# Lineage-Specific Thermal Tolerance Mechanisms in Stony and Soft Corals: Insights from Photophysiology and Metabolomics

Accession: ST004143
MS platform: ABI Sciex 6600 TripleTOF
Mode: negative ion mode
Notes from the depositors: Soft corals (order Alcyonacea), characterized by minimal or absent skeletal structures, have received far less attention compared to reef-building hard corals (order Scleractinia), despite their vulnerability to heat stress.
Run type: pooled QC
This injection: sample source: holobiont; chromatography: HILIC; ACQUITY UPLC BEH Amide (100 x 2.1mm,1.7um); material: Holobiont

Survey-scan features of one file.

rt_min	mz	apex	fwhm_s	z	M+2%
6.81	176.917	8.4e6	4	-	-
6.81	97.959	6.2e6	3	-	-
6.81	87.020	5.4e6	4	-	-
6.81	178.951	2.3e6	5	1	19
6.81	79.957	2.3e6	4	-	-
6.81	178.913	1.0e6	3	-	-
6.81	734.652	8.4e5	3	-	-
6.81	854.597	7.2e5	3	1	-
6.81	860.609	7.1e5	3	-	-
6.82	358.841	5.8e6	3	-	-
6.82	380.823	3.5e6	5	-	-
6.82	358.828	2.3e6	4	1	15
6.82	598.738	1.5e6	5	-	-
6.82	374.806	1.4e6	3	-	-
6.82	614.706	9.3e5	3	-	-
6.82	636.688	8.5e5	3	-	-
6.82	756.637	8.4e5	3	-	-
6.82	702.671	7.1e5	4	-	-
6.83	500.774	1.2e7	3	-	-
6.83	762.650	4.1e6	3	-	-
6.83	740.670	4.1e6	3	-	-
6.83	718.690	3.5e6	2	-	-
6.83	1002.548	2.5e6	5	-	-
6.83	620.722	2.4e6	4	-	-
6.83	784.630	2.1e6	4	-	-
6.83	1024.528	1.9e6	3	-	-
6.83	904.578	1.8e6	3	-	-
6.83	882.597	1.7e6	3	1	-
6.83	642.702	1.5e6	4	-	-
6.83	773.638	1.4e6	3	-	-
6.83	893.589	1.3e6	3	-	-
6.83	118.005	1.2e6	116	-	-
6.83	912.562	9.1e5	3	-	-
6.83	759.641	8.5e5	3	-	-
6.83	898.569	7.1e5	3	-	-
6.83	1152.461	7.0e5	3	-	-
6.83	699.667	7.0e5	3	-	-
6.85	196.885	1.2e7	7	-	-
6.85	99.020	9.5e6	8	-	-
6.85	522.757	5.4e6	3	-	-
